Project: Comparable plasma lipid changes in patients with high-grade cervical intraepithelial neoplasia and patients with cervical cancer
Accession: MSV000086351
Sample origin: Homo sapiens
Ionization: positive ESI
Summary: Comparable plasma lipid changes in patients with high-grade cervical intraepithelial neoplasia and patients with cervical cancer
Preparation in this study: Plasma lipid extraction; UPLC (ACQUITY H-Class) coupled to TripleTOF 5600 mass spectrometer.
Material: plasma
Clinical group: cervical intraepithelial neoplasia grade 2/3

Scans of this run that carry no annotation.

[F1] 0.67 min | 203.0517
128.9477	9
143.0167	9
143.0521	9
144.0340	9
144.1052	9
145.1025	18
145.1059	18
203.0531	100

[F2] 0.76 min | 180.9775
98.9709	25
98.9765	40
98.9793	35
139.9979	35
140.0012	65
180.9757	100
180.9795	100

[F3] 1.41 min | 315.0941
207.0384	18
223.0578	41
223.0663	53
223.0705	35
248.2428	24
266.2466	18
281.0516	18
298.2719	53
298.2768	100
298.2841	88
315.0955	18

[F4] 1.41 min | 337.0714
59.0642	82
337.0672	73
337.0724	100

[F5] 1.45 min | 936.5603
221.1291	5
905.7829	5
905.8467	11
905.9232	5
906.0891	5
906.1870	5
911.7971	5
914.6235	5
914.8244	5
914.9056	5
914.9911	5
919.5355	5
936.5584	100
936.5714	61

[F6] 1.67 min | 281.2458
149.0172	46
149.0224	64
149.0275	46
150.0210	36
150.0244	91
151.0246	64
151.0298	100
207.0830	55
207.0911	73

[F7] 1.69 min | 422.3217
405.2571	7
422.3195	100

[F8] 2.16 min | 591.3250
97.0769	6
530.1358	6
531.1252	6
531.2164	6
546.2224	6
568.3179	19
568.3483	19
591.3256	100

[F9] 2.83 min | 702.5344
529.3746	8
641.1155	8
642.2859	8
642.3038	12
685.5108	8
686.1547	4
686.2139	4
700.3353	4
702.5244	80
702.5356	100
702.5431	80

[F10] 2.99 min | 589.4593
530.3896	13
530.4026	22
530.4124	20
531.3760	13
531.3858	29
531.4086	79
531.4314	26
559.3737	13
589.4580	84
589.4648	100

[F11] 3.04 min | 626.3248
463.2170	9
544.3242	27
544.3340	36
566.3245	18
626.3186	68
626.3328	100

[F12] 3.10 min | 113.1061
55.0205	5
55.0247	5
56.0513	5
69.0343	5
69.0390	9
69.0472	9
70.0748	5
84.0834	5
84.9902	5
85.0696	5
85.0762	5
113.1033	38
113.1078	100

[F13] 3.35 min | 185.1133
58.0684	5
84.0809	15
125.0247	10
185.1124	100

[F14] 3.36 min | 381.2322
59.0665	5
321.1997	42
321.2047	100
321.2098	95
321.2174	53
322.2133	10
360.9868	5
363.0594	5
364.3528	5
381.2325	37

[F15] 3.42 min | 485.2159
365.1942	6
485.2118	100
485.2211	51

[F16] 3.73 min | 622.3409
240.1025	6
507.4030	6
530.7718	6
534.9236	6
537.0923	6
539.5312	6
558.6168	6
559.8931	6
560.0938	6
560.5720	6
560.8463	6
622.3461	100

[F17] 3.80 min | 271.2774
57.0819	16
185.0888	33
253.2225	33
271.2747	100
271.2794	100

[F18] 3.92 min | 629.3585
547.3444	33
547.3542	26
547.3609	20
569.3275	13
629.3560	100
629.3630	80

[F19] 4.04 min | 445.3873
59.0622	25
59.0698	10
341.0140	15
429.0891	10
445.3847	100
445.3907	70

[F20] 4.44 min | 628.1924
223.0559	15
241.0719	15
297.0777	15
371.0854	10
371.0990	65
445.1166	20
628.1885	75
628.1992	100

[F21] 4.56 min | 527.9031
384.7418	7
393.7481	7
519.3688	7
519.3849	18
519.3914	18
519.4107	15
519.9164	7
526.2564	7
527.9010	78
527.9075	100

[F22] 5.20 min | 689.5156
161.1219	5
394.8333	5
689.5085	100
689.5233	52

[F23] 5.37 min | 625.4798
59.0622	19
59.0698	13
625.4771	100
625.4876	76

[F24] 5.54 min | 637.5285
637.4407	27
637.4586	54
637.4693	54
637.4764	63
637.4907	38
637.5014	24
637.5228	52
637.5300	100
637.5370	41
637.5442	44
637.5513	33
637.9545	37
637.9688	33
637.9760	33

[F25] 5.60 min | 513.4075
88.1172	5
155.1081	5
384.9267	5
401.3733	5
409.2238	5
437.2728	5
453.1711	9
504.8649	9
513.4056	100

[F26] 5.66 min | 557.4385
133.0861	8
548.9039	8
555.6974	8
557.4341	100

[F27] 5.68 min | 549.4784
414.7619	10
540.9127	15
549.4734	100
549.4834	65

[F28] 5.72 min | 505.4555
59.0621	28
496.8747	37
497.3630	28
505.4558	100

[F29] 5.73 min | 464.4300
74.1014	17
447.1068	21
447.1277	21
447.3907	42
447.3967	42
447.4056	54
447.4116	42
464.4288	100
464.4349	54

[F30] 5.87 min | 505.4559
59.0620	29
496.8720	22
496.8815	22
505.4531	93
505.4626	100

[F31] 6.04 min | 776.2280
519.1235	11
741.1575	11
776.2233	100
776.2390	93

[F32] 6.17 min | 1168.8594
903.6336	6
1158.7433	6
1159.0126	6
1165.6311	6
1165.7035	6
1166.7843	6
1168.8556	53
1168.8652	100
1168.8749	66

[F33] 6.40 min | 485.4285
59.0586	19
59.0630	19
59.0684	24
59.0738	9
223.1466	5
312.2183	5
397.0177	5
427.2592	5
485.4335	100

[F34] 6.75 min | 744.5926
59.0631	5
638.7111	5
640.8947	5
682.9136	5
744.5889	100
744.6005	50

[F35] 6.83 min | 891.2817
59.0642	6
891.2767	100
891.2851	93
891.2936	73

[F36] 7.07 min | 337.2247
58.8938	11
59.0653	100
279.0847	11
337.2259	27

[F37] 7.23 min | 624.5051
135.0900	5
615.9114	9
624.4968	81
624.5038	100
624.5145	67

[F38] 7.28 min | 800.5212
184.0683	2
523.4814	5
779.5130	5
783.4984	5
798.0558	5
800.5203	94
800.5283	100

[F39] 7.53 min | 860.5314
600.4960	83
600.5030	75
600.5134	75
600.5203	75
860.5198	100
860.5281	67

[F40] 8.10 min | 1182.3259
780.5276	19
781.5385	13
802.5169	23
802.5289	23
802.5369	32
803.5378	41
804.5515	19
1182.3132	64
1182.3278	100
1182.3375	72

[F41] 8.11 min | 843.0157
780.5342	73
780.5422	82
780.5500	100
780.5579	100
780.5659	73
784.5538	46
784.5618	64
784.5776	46
785.5673	55
838.6192	46
843.0070	82
843.0234	100

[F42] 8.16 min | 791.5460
780.5307	52
780.5465	87
780.5623	78
780.5820	27
791.5349	52
791.5428	100
791.5547	59

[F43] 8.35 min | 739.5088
59.0621	3
598.4888	13
739.5024	63
739.5139	100

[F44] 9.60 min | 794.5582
736.5788	11
758.5474	7
780.5348	11
781.5140	7
781.5614	11
782.5571	11
794.5549	100

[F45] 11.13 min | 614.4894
59.0611	9
358.0767	9
415.2589	9
563.0677	9
597.3521	9
597.4454	18
612.5309	9
612.5904	9
612.7233	9
612.9716	9
614.4802	100
614.4942	63

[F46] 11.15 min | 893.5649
810.5961	12
835.5934	31
836.5943	19
836.6147	19
893.5640	100
893.5725	75

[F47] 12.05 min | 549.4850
549.2772	7
549.3864	7
549.4096	18
549.4163	21
549.4427	14
549.4593	22
549.4758	46
549.4825	68
549.4891	100
549.5023	47
549.5090	21
549.5785	3
549.9031	14
549.9263	14

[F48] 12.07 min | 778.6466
720.5581	38
720.5732	66
720.5809	65
720.5960	94
778.6454	100

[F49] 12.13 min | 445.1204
59.0655	87
315.2609	24
341.0161	38
428.3686	24
429.0853	24
445.1154	100

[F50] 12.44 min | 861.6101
375.9182	6
838.5991	12
844.6654	12
861.5975	87
861.6058	100
861.6141	100

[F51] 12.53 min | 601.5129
599.5967	13
601.5114	100

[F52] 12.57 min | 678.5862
59.0598	18
59.0642	18
59.0685	7
60.0641	7
678.5809	100
678.5919	67

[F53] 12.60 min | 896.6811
838.5953	17
838.6035	37
838.6116	41
838.6281	33
838.6403	45
838.6485	29
838.6649	25
896.6683	83
896.6810	80
896.6895	100

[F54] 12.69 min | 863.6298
184.0873	6
492.5471	6
788.6201	11
863.6188	82
863.6354	100

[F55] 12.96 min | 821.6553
763.5641	15
763.5914	52
763.6031	62
763.6188	35
763.6305	17
821.6451	90
821.6533	100
821.6654	64

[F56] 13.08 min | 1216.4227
833.6270	10
834.6512	10
1216.4055	68
1216.4203	58
1216.4302	100
1216.4401	63

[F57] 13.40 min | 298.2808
166.1716	8
182.1984	8
238.1568	8
240.1780	8
248.2456	21
256.9603	8
266.2586	25
281.1683	8
281.2536	4
298.2774	54
298.2823	100

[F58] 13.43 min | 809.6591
791.6461	10
791.6580	15
809.6481	74
809.6562	100
809.6642	75

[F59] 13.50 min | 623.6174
59.0653	12
623.6139	84
623.6210	100

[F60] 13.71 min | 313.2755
57.0746	6
59.0620	11
239.0881	11
264.2329	11
313.2745	100
313.2795	77

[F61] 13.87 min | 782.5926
644.5399	7
782.5885	100
782.6043	67

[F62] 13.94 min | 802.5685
640.6359	61
802.5599	100
802.5720	93
802.5800	93

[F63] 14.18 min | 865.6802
646.5110	9
809.6525	13
865.6753	100

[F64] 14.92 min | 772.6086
708.6941	15
755.6003	10
772.6049	100

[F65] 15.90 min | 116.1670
72.0820	4
74.0979	100

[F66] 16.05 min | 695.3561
59.0600	3
695.3531	100
695.3643	45

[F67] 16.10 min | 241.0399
139.9981	46
163.9949	21
180.9740	17
181.0215	100
181.0253	75
181.9751	17
182.9905	21
241.0367	46
241.0433	75

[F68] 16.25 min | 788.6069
728.8559	8
788.5989	65
788.6068	62
788.6147	100

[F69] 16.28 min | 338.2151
59.0621	100
59.0675	42
60.0685	8
60.0740	5
303.3049	5
338.2173	70

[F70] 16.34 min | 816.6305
537.3759	8
816.6272	52
816.6353	100

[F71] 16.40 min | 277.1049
146.1474	8
171.1344	8
217.0531	8
218.1139	8
218.9953	12
218.9995	20
221.1185	8
235.1698	8
277.1051	100

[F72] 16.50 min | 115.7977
72.0819	5
74.0991	100

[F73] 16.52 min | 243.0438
141.9927	24
141.9961	36
165.9966	28
183.0153	32
183.0210	68
183.0267	64
183.0306	24
184.9855	16
184.9893	20
243.0458	100

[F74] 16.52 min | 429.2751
59.0729	21
371.1669	14
427.7526	14
429.2706	64
429.2764	100

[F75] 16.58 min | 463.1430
179.0293	22
430.0850	36
446.1009	29
446.1128	86
446.1187	86
446.1277	100
463.1451	100

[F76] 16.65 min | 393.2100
114.1382	10
149.0193	10
149.0296	10
150.0231	16
168.0364	10
169.0379	10
281.1632	10
393.2091	100

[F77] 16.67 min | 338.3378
59.0632	100
59.0697	30
60.0653	15
60.0708	15
60.0839	10
84.0835	15
255.1356	10
321.3135	10
338.3398	60

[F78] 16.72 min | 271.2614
57.0362	100

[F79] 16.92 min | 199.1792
69.0767	24
98.9753	24
111.1153	38
111.1198	38
157.9772	38
158.0092	87
158.0128	100
199.1760	56

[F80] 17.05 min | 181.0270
122.9654	31
122.9685	62
122.9732	38
122.9795	31
139.9647	23
139.9948	84
163.9933	31
181.0255	84
181.0293	100

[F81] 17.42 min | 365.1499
59.0610	6
323.2082	6
365.1488	56
365.1542	100

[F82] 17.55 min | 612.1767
567.9957	9
612.1732	81
612.1802	100

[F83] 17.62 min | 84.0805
84.0458	5
84.0536	5
84.0756	21
84.0795	100
84.0834	90
84.0898	21

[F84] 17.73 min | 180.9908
120.9712	30
122.9685	80
122.9716	70
122.9747	50
139.9948	100
139.9982	60
140.0032	70
163.9915	50
180.9875	80

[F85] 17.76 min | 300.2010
133.0877	11
133.0926	17
177.1100	17
242.0384	11
242.0538	11
283.1644	50
283.1691	100
283.1762	89
283.1905	22
283.2119	11
283.2737	5
286.7658	5

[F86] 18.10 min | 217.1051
71.0910	5
83.0555	5
114.0869	5
129.1259	11
143.1097	5
155.0678	5
157.0251	5
157.0553	5
157.1048	5
158.0164	11
217.1015	61
217.1078	100

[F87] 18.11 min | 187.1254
55.0634	4
60.0837	7
88.0189	7
88.0229	11
104.9942	7
127.0834	7
145.0903	7
145.0954	30
187.1226	100
187.1264	67

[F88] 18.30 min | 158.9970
58.0748	5
98.9752	78
98.9780	100
99.0131	5
99.9757	5
99.9855	5
158.9945	28
158.9981	28

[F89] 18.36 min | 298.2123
57.0734	24
214.1858	49
248.2383	100
248.2427	100
256.9755	76
266.2418	49
266.2603	76
298.2083	100

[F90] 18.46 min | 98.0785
52.9466	6
54.9903	17
56.9712	23
56.9787	11
81.0462	23
81.9607	17
98.0749	100
98.0791	83
98.0819	94

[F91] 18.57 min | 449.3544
59.0654	100
59.0730	42
449.3563	100

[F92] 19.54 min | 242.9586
113.0553	83
113.0598	83
159.1157	42
187.1422	58
187.1499	100
201.1208	42
